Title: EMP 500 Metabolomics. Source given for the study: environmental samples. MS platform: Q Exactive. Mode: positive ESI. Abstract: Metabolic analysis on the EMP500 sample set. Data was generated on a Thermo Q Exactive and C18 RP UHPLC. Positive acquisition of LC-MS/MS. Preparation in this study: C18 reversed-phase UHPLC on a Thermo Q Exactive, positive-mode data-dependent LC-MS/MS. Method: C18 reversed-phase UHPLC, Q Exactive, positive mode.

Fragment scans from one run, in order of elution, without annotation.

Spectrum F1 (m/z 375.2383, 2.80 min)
57.0705   2 / 59.0497   4 / 77.0058   3 / 80.9483   3 /
83.0855   4 / 89.0599   8 / 91.0214   3 / 133.0863   3 /
187.1153   25 / 188.1186   3 / 189.1310   100 / 190.1348   5 /
199.1160   3 / 201.1309   16

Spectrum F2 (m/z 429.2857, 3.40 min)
80.9480   8 / 82.9450   2 / 95.0856   4 / 119.0855   2 /
133.0649   4 / 203.1468   21 / 215.1470   22 / 227.1467   100 /
228.1493   2 / 297.2443   2 / 419.1661   2

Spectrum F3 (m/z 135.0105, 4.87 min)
62.0241   6 / 71.0295   100 / 72.0282   5 / 76.9283   4 /
80.0346   22 / 83.0379   19 / 94.0451   5 / 100.0244   3 /
107.0858   2

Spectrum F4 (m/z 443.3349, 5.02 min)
73.0286   2 / 80.9481   14 / 88.0347   1 / 100.0408   1 /
108.1064   1 / 140.8304   1 / 443.3354   100

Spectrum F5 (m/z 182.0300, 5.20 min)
58.9538   8 / 72.9374   9 / 90.9476   7 / 99.9798   9 /
113.9638   87 / 116.9718   8 / 117.9905   100 / 118.9916   6 /
131.9743   42 / 136.0011   89 / 141.0062   12 / 141.9586   17 /
159.0175   10 / 159.9693   20

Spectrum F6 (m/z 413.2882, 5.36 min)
80.9481   100 / 82.9450   48 / 177.9327   5

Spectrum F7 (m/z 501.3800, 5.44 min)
52.9269   4 / 80.9481   56 / 82.9452   23 / 96.9220   5 /
443.3779   5 / 472.1121   6 / 501.3792   100

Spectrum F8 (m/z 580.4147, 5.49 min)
58.0778   3 / 76.9280   3 / 80.9482   31 / 82.9449   4 /
102.0207   3 / 256.0714   4 / 307.8408   4 / 309.8240   4 /
580.4144   100

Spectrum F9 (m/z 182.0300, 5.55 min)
58.9539   9 / 72.9375   5 / 84.9599   5 / 99.9798   11 /
113.9639   53 / 117.9906   100 / 118.9916   6 / 131.9744   21 /
136.0012   78 / 137.0021   7 / 141.0067   9 / 141.9590   11 /
159.0173   12 / 159.9692   12

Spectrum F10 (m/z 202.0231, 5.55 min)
64.0163   38 / 76.9283   6 / 78.9240   35 / 80.9480   53 /
82.9452   46 / 128.1436   43 / 137.9610   29 / 137.9983   29 /
155.9720   22 / 156.0088   44 / 160.9966   25 / 161.0994   23 /
179.0070   100 / 180.0079   7

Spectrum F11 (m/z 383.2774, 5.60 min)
65.9122   1 / 80.9481   27 / 82.9452   6 / 96.9214   1 /
205.0486   1 / 210.0741   1 / 224.7924   1 / 236.8761   1 /
383.2768   100

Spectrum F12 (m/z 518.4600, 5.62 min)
58.0309   5 / 60.9665   5 / 80.9480   71 / 82.9452   8 /
89.9222   5 / 89.9285   5 / 143.9375   5 / 437.9521   7 /
472.4499   6 / 500.4461   87 / 501.4469   10 / 518.4561   100

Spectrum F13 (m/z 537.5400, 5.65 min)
80.9480   18 / 82.9453   3 / 89.0598   3 / 281.2952   30 /
282.2786   100 / 283.2824   9 / 299.3056   22 / 300.3096   2 /
537.5370   7

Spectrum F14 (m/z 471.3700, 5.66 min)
80.9481   52 / 82.9450   18 / 217.0927   3 / 244.3075   3 /
261.1891   3 / 471.3734   100

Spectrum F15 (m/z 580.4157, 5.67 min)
56.8890   4 / 77.9630   4 / 80.9480   59 / 82.9453   6 /
183.9134   5 / 580.4127   100

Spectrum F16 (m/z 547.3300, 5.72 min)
60.9016   6 / 80.9480   81 / 82.9455   36 / 174.9014   7 /
182.0793   7 / 190.8347   7 / 359.2269   7 / 419.4979   8 /
547.3330   100

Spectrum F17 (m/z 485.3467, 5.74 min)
63.8866   1 / 67.0735   1 / 80.9481   52 / 82.9453   12 /
96.9221   2 / 154.9841   2 / 215.1945   2 / 249.2203   2 /
289.7808   2 / 308.7629   4 / 310.7573   3 / 311.3069   2 /
485.3452   100

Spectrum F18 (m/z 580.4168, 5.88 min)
80.9481   74 / 82.9451   26 / 179.1507   5 / 306.7653   6 /
580.4135   100

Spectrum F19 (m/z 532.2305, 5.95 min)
52.9663   2 / 80.9481   100 / 82.9451   33 / 138.9069   4 /
196.8654   4 / 198.8624   12 / 245.0354   4 / 256.8207   7 /
400.4789   3 / 474.8452   4 / 514.4623   13 / 517.2076   6 /
532.2272   53

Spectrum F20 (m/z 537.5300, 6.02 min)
80.9481   29 / 82.9451   10 / 89.0600   3 / 89.9593   2 /
222.0637   2 / 281.2944   26 / 282.2787   100 / 283.2821   9 /
299.3048   26

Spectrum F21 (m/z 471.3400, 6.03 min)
51.9385   3 / 66.9664   3 / 67.9851   3 / 80.9481   74 /
82.9450   24 / 196.8649   5 / 219.2015   3 / 440.9016   4 /
471.3401   100

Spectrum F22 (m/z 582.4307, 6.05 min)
70.0849   1 / 76.9368   1 / 80.9481   14 / 82.9452   4 /
150.9843   1 / 163.1122   1 / 281.2933   1 / 282.2794   4 /
289.0583   1 / 308.7643   1 / 394.9060   1 / 437.7160   1 /
482.4258   1 / 582.4316   100

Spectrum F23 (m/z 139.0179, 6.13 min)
56.0499   8 / 56.9653   45 / 80.9481   100 / 97.0761   4 /
98.0600   3 / 111.0554   3 / 116.0022   3 / 116.9720   13

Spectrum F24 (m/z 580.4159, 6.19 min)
58.9787   5 / 64.9776   5 / 80.9481   79 / 82.9451   29 /
140.9036   6 / 179.9849   6 / 218.9208   8 / 567.1627   8 /
580.4154   100

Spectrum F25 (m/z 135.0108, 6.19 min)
62.0242   5 / 71.0295   100 / 72.0281   3 / 80.0346   20 /
83.0381   16 / 92.0434   2 / 94.0452   8 / 100.0246   4

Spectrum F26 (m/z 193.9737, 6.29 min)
80.9480   18 / 102.0218   18 / 112.0063   6 / 128.0192   6 /
129.0204   55 / 130.0167   100 / 135.0440   6 / 135.1167   5 /
147.0306   7 / 148.0275   20 / 152.0824   5 / 153.0331   6 /
170.9573   7 / 183.9545   4

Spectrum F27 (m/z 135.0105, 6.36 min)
62.0241   4 / 71.0294   100 / 72.0282   4 / 80.0346   22 /
83.0380   18 / 91.0007   8 / 94.0451   6 / 100.0059   6 /
100.0145   2 / 100.0244   3

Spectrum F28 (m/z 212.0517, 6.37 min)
80.9481   30 / 82.9451   100 / 88.9527   73 / 96.9219   17 /
106.9635   10 / 128.0193   20 / 130.9064   8 / 146.0300   80 /
147.9901   24 / 148.0273   8 / 161.0410   10 / 164.0406   20 /
171.0253   71 / 189.0359   32

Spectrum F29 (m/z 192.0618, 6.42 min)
82.0139   3 / 82.9449   2 / 86.9929   3 / 100.0244   13 /
105.0033   5 / 110.0089   9 / 118.0351   4 / 128.0193   100 /
129.0204   7 / 146.0299   18 / 151.0354   6

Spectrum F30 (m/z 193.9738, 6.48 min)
80.9482   14 / 101.0252   4 / 102.0221   9 / 107.0007   6 /
111.0098   3 / 112.0063   4 / 126.0665   3 / 128.0192   17 /
129.0205   45 / 130.0169   100 / 135.0440   7 / 147.0326   4 /
148.0268   17 / 152.0820   3

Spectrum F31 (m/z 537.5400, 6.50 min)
80.9480   24 / 82.9452   3 / 216.9229   2 / 281.2951   30 /
282.2787   100 / 283.2825   9 / 299.3051   21 / 327.1487   2 /
537.5364   2

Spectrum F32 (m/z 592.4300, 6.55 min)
80.9480   10 / 185.9259   6 / 519.7275   7 / 561.6782   6 /
577.4009   56 / 578.4056   7 / 592.4249   100

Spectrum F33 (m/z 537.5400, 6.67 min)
80.9482   19 / 82.9451   4 / 278.8135   2 / 281.2950   30 /
282.2786   100 / 283.2827   4 / 299.3043   19

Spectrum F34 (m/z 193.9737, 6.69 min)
80.9481   14 / 88.9902   5 / 101.0254   6 / 102.0220   14 /
106.0039   3 / 107.0010   3 / 112.0066   9 / 120.0326   4 /
128.0192   16 / 129.0204   47 / 130.0168   100 / 135.0441   5 /
147.0311   8 / 148.0271   20

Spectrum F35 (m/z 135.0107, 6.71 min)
62.0241   6 / 71.0294   100 / 72.0281   6 / 80.0346   21 /
83.0381   17 / 91.0006   4 / 94.0451   7 / 100.0060   4 /
100.0145   3 / 100.0243   4

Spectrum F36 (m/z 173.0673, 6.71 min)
82.0140   12 / 89.0130   6 / 98.0181   8 / 100.0244   100 /
100.1122   4 / 101.0252   6 / 118.0350   38 / 123.0405   12 /
130.0612   35 / 131.0650   4 / 132.8897   5 / 132.9029   32 /
141.0509   6 / 150.9001   4

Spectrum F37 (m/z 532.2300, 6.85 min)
80.9481   100 / 82.9453   41 / 96.9218   7 / 198.8623   8 /
314.3376   6 / 532.2260   49

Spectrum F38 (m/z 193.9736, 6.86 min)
58.0655   9 / 80.9480   15 / 101.0254   9 / 102.0221   16 /
107.0012   6 / 111.0101   6 / 112.0061   11 / 128.0194   15 /
129.0204   47 / 130.0168   100 / 135.0443   24 / 147.0312   9 /
148.0272   18 / 153.0333   6

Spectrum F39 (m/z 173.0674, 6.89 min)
82.0140   12 / 89.0129   9 / 98.0182   12 / 100.0245   100 /
100.1122   4 / 101.0253   6 / 118.0350   36 / 123.0403   13 /
130.0613   34 / 132.8898   6 / 132.9030   29 / 141.0514   6 /
150.9004   4 / 150.9138   5

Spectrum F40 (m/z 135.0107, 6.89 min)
62.0241   6 / 71.0294   100 / 72.0282   4 / 80.0346   21 /
83.0380   17 / 91.0006   5 / 92.0434   3 / 94.0452   6 /
100.0059   3 / 100.0143   3 / 100.0243   3

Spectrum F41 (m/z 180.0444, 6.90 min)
56.9653   16 / 80.9480   8 / 84.9599   13 / 97.9913   8 /
98.9613   9 / 116.0022   7 / 116.9720   100 / 116.9974   6 /
128.0195   7 / 134.0125   6 / 135.0077   9 / 138.1025   6 /
139.9880   36 / 148.9620   3

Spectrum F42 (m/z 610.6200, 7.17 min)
80.9481   56 / 82.9452   24 / 96.9220   6 / 253.1467   6 /
277.9191   6 / 281.2943   27 / 282.2787   100 / 299.3058   24 /
309.3254   28 / 310.3091   81 / 327.3383   10 / 421.7539   6 /
551.8487   6 / 565.5650   34

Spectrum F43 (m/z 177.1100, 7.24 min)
84.9599   8 / 88.0218   5 / 94.8996   15 / 116.0021   4 /
116.9720   5 / 118.9676   6 / 119.0493   5 / 134.0126   6 /
135.0321   4 / 135.0917   6 / 135.9266   37 / 136.0871   8 /
153.9371   100 / 171.9480   8

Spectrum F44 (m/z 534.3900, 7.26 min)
60.9241   2 / 80.9482   37 / 82.9452   11 / 86.9326   2 /
96.9222   3 / 102.9218   2 / 393.2099   3 / 423.2687   21 /
449.2843   4 / 519.3637   32 / 520.3678   4 / 534.3860   100

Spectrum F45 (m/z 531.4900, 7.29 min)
55.9999   1 / 63.9405   1 / 70.0850   1 / 80.9480   15 /
82.9451   5 / 135.8374   1 / 137.9677   1 / 166.8456   1 /
185.9259   1 / 302.0316   1 / 335.0030   1 / 425.2419   1 /
531.4868   100

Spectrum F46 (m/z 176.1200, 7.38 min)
84.9598   7 / 94.8995   16 / 102.0220   8 / 118.9673   7 /
134.0125   7 / 134.8865   8 / 135.0320   6 / 135.0917   6 /
135.9265   32 / 136.0868   5 / 136.0993   6 / 153.9371   100 /
171.9474   15 / 176.1183   81

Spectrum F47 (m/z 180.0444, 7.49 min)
56.9653   24 / 80.9480   11 / 84.9598   28 / 97.9914   11 /
98.9618   9 / 116.0022   13 / 116.9720   100 / 116.9973   11 /
121.0768   8 / 128.0192   15 / 134.0128   13 / 135.0077   19 /
138.1024   25 / 139.9881   40

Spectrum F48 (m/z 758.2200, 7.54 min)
73.0471   20 / 91.0574   60 / 149.0450   17 / 167.0556   47 /
225.0432   22 / 239.0950   29 / 285.0093   10 / 299.0612   100 /
300.0620   10 / 344.9769   13 / 355.0704   13 / 359.0289   35 /
415.0371   12 / 429.0891   11

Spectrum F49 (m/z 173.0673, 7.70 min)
92.9037   17 / 92.9496   9 / 100.0243   4 / 101.0254   6 /
102.0220   15 / 116.9721   9 / 120.0327   6 / 132.9028   15 /
133.9303   43 / 134.0124   5 / 134.8866   4 / 151.9410   100 /
158.0713   7 / 169.9515   11

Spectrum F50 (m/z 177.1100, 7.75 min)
56.9654   7 / 84.9597   15 / 88.0218   6 / 94.8998   19 /
118.9676   6 / 119.0495   7 / 134.0129   6 / 135.0320   9 /
135.0920   7 / 135.9266   41 / 136.0873   11 / 153.9370   100 /
159.0078   6 / 171.9479   12

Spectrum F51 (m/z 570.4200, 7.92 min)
73.0290   12 / 80.9481   100 / 82.9453   40 / 180.0571   8 /
208.8902   7 / 488.0219   7

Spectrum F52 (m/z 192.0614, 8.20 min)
82.0139   2 / 86.9927   3 / 100.0244   13 / 105.0033   6 /
110.0087   10 / 118.0350   4 / 128.0193   100 / 129.0203   7 /
146.0299   18 / 151.0354   6

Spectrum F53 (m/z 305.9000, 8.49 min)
84.9599   100 / 102.9702   14 / 113.9639   20 / 149.9411   14 /
159.9695   15 / 197.8912   17 / 208.8834   22 / 226.8943   30 /
236.8779   14 / 253.8807   55 / 254.8871   20 / 258.8793   41 /
264.8724   44 / 282.8832   23
